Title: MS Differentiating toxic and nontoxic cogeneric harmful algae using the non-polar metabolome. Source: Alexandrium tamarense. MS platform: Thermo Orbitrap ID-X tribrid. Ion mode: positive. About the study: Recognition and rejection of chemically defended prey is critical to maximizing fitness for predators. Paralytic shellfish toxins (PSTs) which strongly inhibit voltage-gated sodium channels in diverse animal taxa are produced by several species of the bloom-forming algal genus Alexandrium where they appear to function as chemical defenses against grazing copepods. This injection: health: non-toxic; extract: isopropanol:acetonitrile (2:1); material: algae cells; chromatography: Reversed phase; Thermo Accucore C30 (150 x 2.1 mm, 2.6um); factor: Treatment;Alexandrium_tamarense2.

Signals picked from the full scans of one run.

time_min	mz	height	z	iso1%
0.74	160.133	1.2e7	1	10
0.74	192.159	1.0e7	1	10
0.74	180.102	5.8e6	1	12
0.76	349.183	6.6e6	1	18
0.76	393.209	6.0e6	1	19
0.77	564.359	1.1e7	1	29
0.77	608.385	7.9e6	1	31
0.77	194.060	5.8e6	1	12
0.77	652.411	5.8e6	1	30
0.78	388.254	4.9e7	1	17
0.78	344.228	3.6e7	1	15
0.78	432.280	2.8e7	1	22
0.78	476.306	1.9e7	1	23
0.78	520.333	1.6e7	1	21
0.78	327.201	1.6e7	1	16
0.78	237.085	1.4e7	1	13
0.78	283.175	9.4e6	1	11
0.78	371.228	7.8e6	1	15
0.79	679.512	2.8e7	1	38
0.79	453.344	2.0e7	1	23
0.80	227.175	8.4e6	1	13
0.97	576.338	1.3e7	1	31
0.98	528.353	1.5e7	1	32
0.98	573.411	9.5e6	1	33
1.08	477.380	9.5e6	1	29
1.08	463.364	7.8e6	1	27
1.14	288.290	3.3e7	1	19
1.15	460.269	6.0e7	1	29
1.15	415.212	1.4e7	1	29
1.15	432.238	6.9e6	1	26
1.30	372.274	9.8e6	1	21
1.30	358.259	6.0e6	1	21
1.33	692.385	1.2e7	1	39
1.44	528.317	8.5e6	1	30
1.52	316.321	1.1e7	1	21
1.52	502.337	9.8e6	1	30
1.53	474.306	5.5e6	1	26
1.54	530.332	8.8e6	1	31
1.56	267.172	6.7e6	1	12
1.57	462.343	3.6e7	1	27
1.63	562.374	2.0e7	1	37
1.64	386.290	5.9e7	1	23
1.64	428.337	1.8e7	1	26
1.64	309.206	1.2e7	1	20
1.64	442.353	1.1e7	1	28
1.64	341.232	9.1e6	1	20
1.64	337.237	8.0e6	1	21
1.64	277.180	6.5e6	1	17
1.66	399.251	1.1e7	1	17
1.68	279.159	6.1e6	1	17
1.71	572.437	9.5e6	1	31
1.72	562.374	2.0e8	1	37
1.73	484.384	3.4e7	1	26
1.73	528.411	1.8e7	1	29
1.74	440.358	5.2e7	1	23
1.74	468.389	9.8e6	1	25
1.75	396.332	6.3e7	1	22
1.75	379.305	1.2e7	1	22
1.76	335.279	3.1e7	1	18
1.76	352.306	2.7e7	1	19
1.76	380.337	2.6e7	1	22
1.76	424.363	2.3e7	1	23
1.76	325.358	1.0e7	1	23
1.76	401.287	6.7e6	1	22
1.77	576.389	1.6e7	1	33
1.77	291.253	1.4e7	1	15
1.77	336.311	1.2e7	1	20
1.77	308.280	5.8e6	1	17
1.85	658.474	8.3e6	1	35
1.86	614.447	1.3e7	1	35
1.86	520.384	6.4e6	1	29
1.87	570.421	1.6e7	1	30
1.88	526.395	1.3e7	1	27
1.89	482.369	7.0e6	1	28
1.91	490.374	5.8e7	1	28
1.97	414.321	5.7e6	1	27
2.01	512.356	8.5e6	1	29
2.02	490.374	4.3e8	1	30
2.04	553.331	4.6e7	1	41
2.04	631.363	2.6e7	1	43
2.04	613.352	1.1e7	1	36
2.04	504.389	3.8e7	1	28
2.05	648.390	1.4e7	1	41
2.15	856.557	9.9e6	1	54
2.15	640.442	9.9e6	1	41
2.16	648.390	3.7e7	1	43
2.16	676.421	3.6e7	1	44
2.16	553.331	3.5e7	1	39
2.16	613.352	1.9e7	1	44
2.16	653.345	1.2e7	1	41
2.16	718.468	1.0e7	1	47
2.16	631.363	8.3e6	1	40
2.17	854.493	9.4e6	1	45
2.18	654.332	1.2e7	1	32
2.18	682.363	7.1e6	1	35
2.18	724.410	6.7e6	1	42
2.22	642.437	1.7e7	1	41
2.27	884.588	1.9e7	1	55
2.27	870.572	7.8e7	1	56
2.27	388.394	6.4e6	1	29
2.29	532.421	5.7e6	1	27
2.32	518.405	4.4e7	1	32
2.35	882.525	1.9e7	1	48
2.36	313.321	6.5e6	1	21
2.37	924.656	1.8e7	1	57
2.37	912.619	8.6e6	1	59
2.38	896.625	3.5e7	1	61
2.38	901.580	2.7e7	1	61
2.38	381.420	8.7e6	1	26
2.40	898.604	4.3e7	1	59
2.40	691.529	2.3e7	1	44
2.40	686.574	9.7e6	1	39
2.40	690.533	6.3e6	-	-
2.41	709.540	1.4e7	1	40
2.42	704.584	7.7e6	1	43
2.43	800.552	2.0e7	1	44
2.43	822.534	7.7e6	1	60
2.49	676.478	5.7e6	1	37
2.50	764.487	6.2e6	1	52
2.55	939.572	1.3e7	1	63
2.60	946.552	4.9e7	1	58
2.60	409.452	1.1e7	1	25
2.63	341.353	1.0e8	1	23
2.63	681.698	1.7e7	1	43
2.63	428.457	8.4e6	1	30
2.63	843.558	7.7e6	1	50
2.63	731.630	6.8e6	1	56
2.66	733.465	8.2e6	1	38
2.67	948.568	3.9e8	1	58
2.67	728.510	2.9e7	1	49
2.67	1879.102	1.1e7	1	110
2.68	846.609	6.5e6	1	55
2.69	953.523	2.7e7	1	55
2.69	778.477	7.2e6	1	42
2.71	628.478	1.5e7	1	43
2.71	840.620	8.8e6	1	56
2.72	371.316	1.4e7	1	24
2.72	583.415	5.8e6	1	47
2.72	978.666	2.0e7	1	69
2.72	391.284	1.2e7	1	25
2.73	730.526	7.5e6	1	45
2.74	747.592	8.0e6	1	51
2.75	950.584	2.2e7	1	57
2.75	638.337	8.7e6	1	38
2.77	832.593	2.3e7	1	52
2.78	784.499	3.1e8	1	50
2.78	789.455	3.5e7	1	51
2.78	1550.966	8.4e6	1	114
2.79	974.584	2.7e7	1	60
2.79	816.599	2.4e7	1	55
2.79	814.583	1.6e7	1	54
2.79	812.531	8.4e6	1	49
2.81	834.588	8.0e6	1	57
2.84	818.557	1.3e7	1	52
2.86	791.470	2.5e7	-	-
2.87	786.515	4.0e8	1	51
2.87	976.599	3.2e8	1	60
2.87	1745.081	1.1e7	1	120
2.87	1554.997	9.7e6	1	103
2.87	814.547	9.6e6	1	53
2.87	1935.165	8.6e6	1	115
2.88	1559.952	5.8e6	1	106
2.89	792.474	1.3e7	1	27
2.91	981.554	7.9e6	1	64
2.93	860.603	3.3e7	1	59
2.94	820.572	2.8e7	1	55
2.94	854.635	2.4e7	1	50
2.94	952.599	1.6e7	1	57
2.96	369.384	4.8e7	1	26
2.96	456.489	1.0e7	1	31
2.96	737.761	6.9e6	1	44
2.97	716.567	3.0e7	1	42
2.97	760.573	7.4e6	1	55
2.98	788.531	2.2e7	1	48
2.98	836.604	7.0e6	1	55
3.00	770.557	7.4e6	1	56
3.01	812.531	2.0e8	1	51
3.01	817.486	1.8e7	1	56
3.01	816.598	1.4e7	1	51
3.01	840.562	1.1e7	1	57
3.01	574.468	7.3e6	1	31
3.02	1002.615	1.4e7	1	68
3.03	956.555	1.8e7	1	63
3.03	856.524	1.3e7	1	54
3.06	886.619	5.2e8	1	61
3.06	656.510	1.9e7	1	43
3.06	684.541	1.5e7	1	41
3.06	726.588	1.1e7	1	41
3.06	740.604	9.6e6	1	44
3.06	978.615	6.5e6	1	51
3.07	661.465	6.1e6	1	43
3.08	846.588	8.0e7	1	57
3.11	702.552	1.1e8	1	44
3.12	786.588	3.1e8	1	52
3.12	814.546	2.8e8	1	51
3.12	819.502	3.7e7	1	52
3.12	746.557	2.6e7	1	48
3.13	842.578	1.0e7	1	55
3.13	1611.059	1.0e7	1	108
3.13	1616.014	5.7e6	1	90
3.16	822.588	3.3e7	1	58
3.17	838.546	7.5e6	1	54
3.18	622.447	9.0e7	1	44
3.18	782.509	5.6e7	1	44
3.18	722.557	8.1e6	1	46
3.18	650.478	8.9e6	1	49
3.20	795.502	7.2e6	1	55
3.21	790.547	4.8e7	1	48
3.23	1016.636	2.0e7	1	64
3.24	872.604	1.1e9	1	60
3.24	894.585	6.9e6	1	53
3.25	1744.200	6.0e6	1	107
3.29	772.573	8.3e8	1	51
3.29	840.562	3.6e7	1	52
3.29	670.468	1.2e7	1	45
3.31	794.554	7.2e6	1	57
3.32	624.462	1.1e8	1	41
3.32	844.630	1.1e7	1	62
3.32	672.541	1.0e7	1	44
3.32	616.515	8.9e6	1	34
3.33	800.604	2.3e7	1	50
3.34	629.418	6.5e6	1	35
3.34	602.499	6.2e6	1	45
3.34	652.494	5.5e6	1	41
3.40	744.599	1.2e8	1	47
3.40	874.619	8.0e6	1	63
3.40	806.541	5.7e6	1	53
3.40	484.520	3.8e7	1	32
3.40	788.604	3.2e7	1	52
3.40	498.536	2.2e7	1	32
3.41	397.415	1.3e8	1	28
3.41	793.823	4.6e7	1	54
3.41	854.584	1.1e7	1	53
3.46	884.555	1.3e7	1	53
3.46	799.620	6.9e6	1	52
3.47	774.588	9.1e6	1	57
3.47	824.604	5.8e6	1	61
3.47	866.578	5.7e6	1	54
3.48	764.604	5.9e6	1	51
3.49	626.478	4.7e7	1	43
3.50	650.478	5.2e7	1	46
3.50	772.573	2.5e7	1	54
3.51	784.524	1.1e8	1	45
3.52	602.499	1.1e8	1	37
3.52	830.614	5.9e7	1	52
3.54	786.588	6.3e7	1	56
3.56	810.541	7.5e6	1	49
3.58	1094.683	9.8e6	1	50
3.59	814.619	1.5e9	1	55
3.59	730.583	2.5e8	1	45
3.60	807.574	9.2e6	1	47
3.62	626.478	2.9e7	1	41
3.62	900.560	7.0e6	1	47
3.63	774.588	9.2e7	1	51
3.63	867.594	2.3e7	1	49
3.63	742.547	1.1e7	1	53
3.63	752.567	1.8e7	1	43
3.63	840.635	7.8e6	1	45
3.64	714.588	2.3e7	1	46
3.67	652.494	6.2e7	1	49
3.67	795.573	9.8e6	1	46
3.68	657.449	7.7e6	1	46
3.68	680.525	7.5e6	1	48
3.69	750.588	2.7e7	1	49
3.69	664.494	6.2e6	1	51
3.71	676.494	9.8e7	1	49
3.71	681.449	1.6e7	1	51
3.72	704.525	1.5e7	1	49
3.74	1144.699	7.8e6	1	62
3.77	816.634	2.0e7	1	63
3.78	633.449	1.0e7	1	38
3.79	628.494	6.5e7	1	43
3.80	1070.683	9.7e6	1	56
3.80	822.585	9.3e6	1	50
3.85	1600.199	7.6e7	1	104
3.85	800.604	2.5e9	1	53
3.85	692.531	5.6e6	1	29
3.88	700.572	3.8e7	1	44
3.88	809.588	3.3e7	1	50
3.90	826.619	1.9e7	1	49
3.90	698.499	5.8e6	1	37
3.91	678.509	2.2e8	1	46
3.92	706.541	1.1e7	1	53
3.92	762.528	9.5e6	1	42
3.92	683.465	8.4e6	1	56
3.94	772.630	2.7e7	1	53
3.95	618.476	5.9e6	1	40
3.97	834.573	3.5e7	1	53
3.97	952.666	9.5e6	1	67
4.00	512.551	2.9e7	1	36
4.00	526.567	1.8e7	1	37
4.01	425.447	9.6e7	1	30
4.01	849.886	2.4e7	1	55
4.02	654.509	2.3e7	1	46
4.03	802.618	3.8e7	1	64
4.03	628.494	1.4e7	1	45
4.03	583.433	6.4e6	1	36
4.04	578.478	2.1e7	1	39
4.05	823.604	6.6e6	1	56
4.06	802.618	3.5e7	-	-
4.06	908.631	7.6e6	1	51
4.09	800.603	2.0e8	1	55
4.09	812.555	9.2e7	1	49
4.13	704.525	2.0e8	1	51
4.14	732.556	1.7e7	1	57
4.14	680.525	9.3e6	1	51
4.15	709.480	9.3e6	1	47
4.16	838.571	9.7e6	1	45
4.16	814.619	9.3e6	1	55
4.17	795.573	2.1e7	1	50
4.20	842.650	1.1e8	1	56
4.20	758.614	5.1e7	1	50
4.25	742.619	7.5e7	1	48
4.25	630.509	2.1e7	1	44
4.27	685.480	2.6e7	1	45
4.27	604.494	1.9e7	1	40
4.28	680.525	2.9e8	1	47
4.28	708.556	2.5e7	1	48
4.29	770.578	2.1e7	1	48
4.33	689.550	1.4e7	1	41
4.33	672.524	1.1e7	1	40
4.40	730.541	5.4e8	1	52
4.40	758.572	4.3e7	1	54
4.40	735.495	2.9e7	1	53
4.42	932.661	1.3e7	1	55
4.43	580.494	5.1e7	1	40
4.46	590.514	6.0e7	1	42
4.46	572.504	1.9e7	1	40
4.47	585.449	2.0e7	1	37
4.47	820.594	1.0e7	1	51
4.48	792.575	9.4e6	1	42
4.49	656.525	1.7e7	1	49
4.49	612.496	9.8e6	1	40
4.49	800.604	7.2e6	1	51
4.52	635.464	5.4e7	1	43
4.52	609.449	6.5e6	1	41
4.53	1247.940	7.6e6	1	102
4.53	828.634	2.8e8	1	56
4.54	604.494	2.0e7	1	43
4.54	285.242	8.0e6	1	16
4.54	682.541	6.6e6	1	47
4.55	630.509	3.4e8	1	43
4.55	728.604	2.0e8	1	48
4.55	613.483	1.2e7	1	40
4.59	658.541	1.2e7	1	43
4.60	746.578	2.4e7	1	46
4.61	736.609	1.0e7	1	45
4.61	751.533	5.9e6	1	48
4.63	656.525	1.1e7	1	46
4.66	632.525	8.7e6	1	46
4.67	732.556	2.7e7	1	52
4.67	760.588	6.2e6	1	57
4.68	737.512	5.8e6	1	54
4.71	604.530	1.0e7	1	44
4.72	1047.877	5.8e6	1	67
4.73	535.433	6.6e6	1	34
4.78	453.478	7.0e7	1	31
4.78	540.583	2.1e7	1	40
4.78	554.598	1.4e7	1	35
4.78	905.949	1.1e7	1	67
4.78	880.666	6.1e6	1	58
4.79	682.541	1.0e8	1	49
4.79	687.496	1.4e7	1	48
4.79	611.465	1.1e7	1	41
4.79	710.572	8.1e6	1	50
4.80	606.509	4.6e7	1	41
4.80	920.698	7.6e6	1	64
4.82	1115.924	5.7e6	1	80
4.85	1342.927	1.2e7	1	99
4.86	750.559	1.1e8	1	51
4.86	764.574	9.9e7	1	53
4.86	680.480	5.0e7	1	43
4.86	663.454	2.9e7	1	43
4.86	1413.005	1.5e7	1	88
4.86	1427.021	8.3e6	1	97
4.86	637.480	8.0e6	1	39
4.86	778.590	6.7e6	1	54
4.87	708.512	4.3e7	1	50
4.87	632.525	3.1e7	1	45
4.88	808.630	5.8e6	1	49
4.90	758.572	6.1e6	1	53
4.96	870.682	7.9e6	1	58
4.97	582.509	9.5e6	1	39
4.97	587.465	5.5e6	1	38
5.00	806.591	5.9e6	1	46
5.01	656.525	1.4e7	1	45
5.02	682.541	1.8e7	1	44
5.09	632.525	3.5e7	1	44
5.09	637.480	9.6e6	1	43
5.14	658.541	9.2e6	1	45
5.19	922.713	1.6e8	1	65
5.22	719.593	8.8e6	1	45
5.24	986.708	7.7e6	1	68
5.26	906.682	1.6e7	1	61
5.26	633.557	6.0e6	1	45
5.27	608.525	1.5e8	1	42
5.27	613.480	3.1e7	1	43
5.27	1203.971	1.2e7	1	81
5.27	591.499	8.5e6	1	42
5.27	573.488	6.7e6	1	44
